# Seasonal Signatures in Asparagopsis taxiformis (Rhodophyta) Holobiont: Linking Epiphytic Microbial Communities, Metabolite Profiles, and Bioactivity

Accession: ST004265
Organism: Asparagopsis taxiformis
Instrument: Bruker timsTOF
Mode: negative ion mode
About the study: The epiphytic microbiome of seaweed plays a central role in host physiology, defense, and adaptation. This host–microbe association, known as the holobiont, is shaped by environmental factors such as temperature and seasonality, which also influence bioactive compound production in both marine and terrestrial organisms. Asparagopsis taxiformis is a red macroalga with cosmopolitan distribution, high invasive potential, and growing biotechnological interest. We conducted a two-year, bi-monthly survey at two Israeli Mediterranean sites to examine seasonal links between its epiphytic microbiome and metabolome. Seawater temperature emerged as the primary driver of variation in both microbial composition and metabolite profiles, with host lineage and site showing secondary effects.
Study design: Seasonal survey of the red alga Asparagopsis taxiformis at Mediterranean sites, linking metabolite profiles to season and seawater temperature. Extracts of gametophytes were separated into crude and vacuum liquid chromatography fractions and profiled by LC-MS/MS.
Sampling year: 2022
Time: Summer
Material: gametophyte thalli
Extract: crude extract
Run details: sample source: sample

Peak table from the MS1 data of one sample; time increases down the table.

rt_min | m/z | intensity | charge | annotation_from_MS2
8.20 | 666.060 | 7.3e3 | 1 |
8.21 | 456.275 | 3.0e3 | - |
8.23 | 116.929 | 2.1e4 | - |
8.27 | 517.339 | 2.7e4 | 1 |
8.27 | 577.360 | 1.9e4 | 1 |
8.27 | 539.321 | 9.3e3 | 1 |
8.27 | 561.303 | 4.2e3 | - |
8.30 | 205.160 | 2.0e5 | 1 |
8.30 | 263.166 | 1.2e4 | - |
8.30 | 553.314 | 6.2e3 | - |
8.30 | 563.344 | 5.1e3 | - |
8.32 | 384.891 | 5.9e3 | - |
8.36 | 253.218 | 1.2e5 | 1 |
8.36 | 242.177 | 2.4e3 | - |
8.42 | 475.347 | 3.0e3 | - |
8.44 | 229.160 | 1.5e4 | 1 |
8.46 | 281.249 | 1.0e4 | 1 |
8.52 | 241.218 | 8.7e4 | 1 |
8.54 | 465.313 | 5.0e3 | 1 |
8.56 | 301.218 | 3.4e4 | 1 |
8.56 | 353.307 | 1.7e4 | 1 |
8.58 | 649.381 | 3.6e3 | - |
8.58 | 589.360 | 2.7e3 | - |
8.60 | 579.339 | 6.3e3 | 1 |
8.60 | 519.318 | 5.0e3 | - |
8.60 | 501.307 | 3.9e3 | - |
8.62 | 433.333 | 3.0e3 | - |
8.62 | 565.324 | 2.5e3 | - |
8.64 | 117.929 | 2.7e3 | - |
8.67 | 484.306 | 2.8e4 | 1 |
8.67 | 429.248 | 5.6e3 | - |
8.69 | 469.239 | 3.1e3 | - |
8.69 | 134.973 | 2.6e3 | - |
8.73 | 279.233 | 1.8e4 | 1 |
8.75 | 605.355 | 5.6e3 | - |
8.75 | 545.333 | 3.1e3 | - |
8.75 | 591.339 | 2.8e3 | - |
8.77 | 679.391 | 5.5e3 | - |
8.77 | 665.377 | 2.6e3 | - |
8.79 | 352.322 | 2.2e4 | 1 |
8.79 | 534.303 | 1.9e4 | - |
8.79 | 412.344 | 1.0e4 | - |
8.79 | 351.291 | 9.1e3 | - |
8.79 | 334.312 | 5.3e3 | - |
8.79 | 398.327 | 3.3e3 | - |
8.81 | 267.233 | 2.6e4 | 1 |
8.81 | 519.354 | 4.8e3 | - |
8.84 | 489.268 | 2.5e3 | - |
8.86 | 350.307 | 5.5e3 | - |
8.86 | 428.338 | 3.6e3 | - |
8.92 | 695.422 | 6.3e3 | - |
8.92 | 681.408 | 3.7e3 | - |
8.94 | 397.275 | 3.2e3 | - |
8.96 | 549.383 | 6.5e3 | - |
8.96 | 495.369 | 3.3e3 | - |
8.99 | 345.073 | 6.9e3 | - |
8.99 | 242.177 | 6.4e3 | - |
8.99 | 323.221 | 5.4e3 | - |
9.01 | 255.233 | 9.7e5 | 1 |
9.01 | 585.529 | 1.1e4 | 1 |
9.01 | 295.226 | 5.0e3 | - |
9.01 | 467.231 | 4.3e3 | 1 |
9.01 | 337.236 | 3.4e3 | - |
9.01 | 373.202 | 2.4e3 | - |
9.10 | 465.224 | 3.3e3 | 1 |
9.10 | 410.267 | 2.7e3 | - |
9.14 | 303.233 | 6.0e4 | 1 |
9.14 | 214.145 | 4.4e3 | - |
9.14 | 157.123 | 3.7e3 | - |
9.16 | 563.399 | 5.3e3 | 1 |
9.20 | 281.249 | 1.7e5 | 1 |
9.20 | 444.245 | 1.5e4 | - |
9.20 | 611.544 | 2.8e3 | - |
9.25 | 407.266 | 9.4e4 | - |
9.25 | 295.265 | 1.5e4 | 1 |
9.25 | 381.374 | 1.2e4 | 1 |
9.25 | 282.208 | 2.7e3 | - |
9.28 | 695.313 | 2.6e4 | 1 |
9.28 | 681.296 | 1.5e4 | - |
9.30 | 469.287 | 2.7e3 | - |
9.35 | 269.249 | 6.8e4 | 1 |
9.35 | 443.242 | 4.8e4 | - |
9.35 | 409.265 | 1.0e4 | - |
9.35 | 577.415 | 3.9e3 | - |
9.35 | 455.272 | 3.0e3 | - |
9.35 | 612.272 | 2.6e3 | - |
9.38 | 408.268 | 2.7e4 | - |
9.38 | 658.278 | 2.7e4 | 1 |
9.38 | 445.240 | 2.2e4 | 1 |
9.38 | 672.293 | 1.7e4 | 1 |
9.38 | 488.258 | 4.1e3 | - |
9.38 | 284.260 | 3.6e3 | - |
9.41 | 467.287 | 2.2e4 | 1 |
9.41 | 648.249 | 2.4e3 | - |
9.48 | 453.271 | 2.6e4 | 1 |
9.48 | 476.276 | 4.3e3 | - |
9.48 | 367.358 | 4.0e3 | - |
9.48 | 307.265 | 3.6e3 | - |
9.48 | 332.297 | 3.4e3 | - |
9.48 | 496.283 | 3.2e3 | - |
9.48 | 118.918 | 3.0e3 | - |
9.48 | 529.422 | 2.9e3 | - |
9.48 | 515.407 | 2.5e3 | - |
9.51 | 516.289 | 9.3e3 | 1 |
9.51 | 977.643 | 4.0e3 | 1 |
9.51 | 556.302 | 2.6e3 | - |
9.51 | 963.625 | 2.4e3 | 1 |
9.54 | 700.325 | 4.0e4 | 1 |
9.54 | 591.431 | 5.9e3 | 1 |
9.54 | 676.279 | 5.2e3 | 1 |
9.56 | 686.309 | 8.9e4 | 1 |
9.56 | 640.304 | 5.4e3 | 1 |
9.56 | 305.249 | 4.1e3 | - |
9.56 | 391.021 | 3.0e3 | - |
9.59 | 242.177 | 3.5e5 | 1 | C13H24NO3-
9.59 | 765.483 | 2.9e5 | 1 |
9.59 | 225.150 | 4.9e3 | - |
9.64 | 270.208 | 6.9e3 | - |
9.64 | 129.092 | 2.7e3 | - |
9.67 | 126.905 | 1.5e5 | - |
9.67 | 239.060 | 8.4e3 | - |
9.67 | 375.249 | 2.6e3 | - |
9.71 | 157.124 | 1.7e5 | 1 |
9.71 | 373.251 | 5.5e3 | - |
9.71 | 165.041 | 3.6e3 | - |
9.71 | 561.419 | 3.0e3 | - |
9.76 | 295.265 | 1.2e5 | 1 |
9.76 | 282.281 | 2.5e3 | - |
9.76 | 625.560 | 2.4e3 | - |
9.78 | 652.287 | 2.4e3 | - |
9.81 | 658.278 | 3.1e4 | - |
9.81 | 672.294 | 1.5e4 | 1 |
9.81 | 415.322 | 3.6e3 | - |
9.84 | 459.327 | 8.4e3 | 1 |
9.84 | 720.295 | 6.6e3 | 1 |
9.84 | 328.286 | 4.9e3 | - |
9.84 | 369.301 | 4.0e3 | - |
9.84 | 505.333 | 3.2e3 | - |
9.86 | 575.436 | 5.7e3 | - |
9.88 | 473.283 | 3.4e3 | - |
9.93 | 417.323 | 5.3e4 | 1 |
9.93 | 403.307 | 2.0e4 | - |
9.96 | 793.515 | 7.1e4 | 1 |
9.99 | 283.265 | 4.9e5 | 1 |
9.99 | 613.560 | 9.0e3 | 1 |
10.03 | 839.589 | 8.4e3 | 1 |
10.03 | 815.545 | 4.3e3 | 1 |
10.03 | 692.265 | 2.7e3 | - |
10.06 | 825.573 | 7.5e3 | 1 |
10.06 | 488.257 | 3.8e3 | - |
10.08 | 658.278 | 4.4e4 | 1 |
10.08 | 672.294 | 1.8e4 | 1 |
10.08 | 612.273 | 3.7e3 | - |
10.15 | 626.272 | 1.1e4 | 1 |
10.15 | 162.983 | 6.4e3 | - |
10.15 | 405.287 | 5.9e3 | - |
10.15 | 441.263 | 5.2e3 | - |
10.15 | 332.296 | 3.2e3 | - |
10.18 | 391.021 | 2.5e3 | - |
10.24 | 686.309 | 5.9e4 | 1 |
10.24 | 700.325 | 2.3e4 | 1 |
10.24 | 341.005 | 6.6e3 | - |
10.24 | 644.527 | 2.7e3 | - |
10.27 | 395.390 | 2.4e4 | 1 |
10.27 | 456.274 | 1.0e4 | - |
10.30 | 309.280 | 1.0e4 | 1 |
10.30 | 391.311 | 8.5e3 | - |
10.30 | 452.295 | 2.8e3 | - |
10.36 | 270.208 | 8.2e3 | - |
10.38 | 459.327 | 1.2e4 | 1 |
10.41 | 389.310 | 1.3e5 | 1 |
10.41 | 375.294 | 8.0e4 | 1 |
10.41 | 406.278 | 1.0e4 | - |
10.41 | 720.295 | 6.7e3 | - |
10.41 | 821.545 | 5.1e3 | - |
10.44 | 330.291 | 2.8e4 | - |
10.44 | 326.271 | 5.9e3 | 1 |
10.44 | 801.574 | 3.6e3 | - |
10.47 | 787.558 | 4.6e3 | 1 |
10.47 | 218.831 | 2.6e3 | - |
10.52 | 216.833 | 4.2e3 | - |
10.52 | 297.280 | 3.8e3 | - |
10.52 | 172.911 | 3.6e3 | - |
10.61 | 329.289 | 1.1e5 | - |
10.61 | 736.290 | 8.5e3 | - |
10.61 | 750.306 | 4.7e3 | - |
10.64 | 331.288 | 6.2e3 | - |
10.64 | 773.542 | 2.7e3 | - |
10.68 | 365.285 | 1.5e5 | 1 |
10.68 | 411.291 | 3.3e4 | 1 |
10.68 | 607.459 | 1.2e4 | 1 |
10.68 | 621.475 | 7.8e3 | 1 |
10.68 | 832.325 | 5.9e3 | 1 |
10.68 | 818.309 | 5.1e3 | 1 |
10.68 | 529.463 | 3.4e3 | 1 |
10.71 | 328.286 | 1.0e4 | - |
10.71 | 734.310 | 9.1e3 | 1 |
10.71 | 425.306 | 8.0e3 | 1 |
10.71 | 721.299 | 5.8e3 | - |
10.74 | 112.986 | 5.0e4 | - |
